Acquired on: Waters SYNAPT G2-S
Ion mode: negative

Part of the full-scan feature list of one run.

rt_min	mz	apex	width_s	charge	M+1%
0.24	180.973	4.9e2	15	-	-
0.31	352.852	5.1e2	9	-	-
0.42	178.978	3.5e2	25	-	-
0.45	150.916	4.6e2	15	-	-
0.54	194.905	8.1e2	16	-	-
0.54	240.910	6.4e2	7	-	-
0.54	320.885	6.0e2	5	-	-
0.56	190.929	4.4e2	10	-	-
0.56	178.979	3.3e2	4	-	-
0.77	162.893	3.4e2	6	-	-
0.91	206.973	4.2e2	11	-	-
1.04	151.923	5.7e2	8	-	-
1.11	385.189	3.3e2	13	-	-
1.25	240.911	4.0e2	19	-	-
1.40	243.879	4.1e2	9	-	-
1.45	150.915	3.3e2	11	-	-
1.50	378.917	3.3e2	50	-	-
1.50	375.878	3.2e2	5	-	-
1.64	163.941	4.1e2	11	-	-
1.65	151.923	3.7e2	11	-	-
1.84	180.973	5.3e2	68	-	-
1.84	204.124	3.4e2	9	-	-
1.87	283.265	4.5e2	30	-	-
2.00	273.033	5.4e2	4	-	-
2.33	310.927	3.5e2	14	-	-
2.35	206.973	4.0e2	4	-	-
2.47	151.923	4.0e2	16	-	-
2.50	186.113	1.3e3	4	-	-
2.50	112.986	1.0e3	40	-	-
2.53	243.880	3.4e2	8	-	-
2.55	310.931	5.1e2	7	-	-
2.68	101.941	6.3e2	27	-	-
2.68	164.927	5.7e2	62	-	-
2.78	173.082	9.4e2	6	-	-
2.78	195.063	4.9e2	6	-	-
2.78	240.908	3.2e2	9	-	-
2.81	175.960	4.5e2	6	-	-
2.83	150.917	3.3e2	7	-	-
2.85	255.232	7.0e2	12	-	-
2.96	146.938	4.2e2	25	-	-
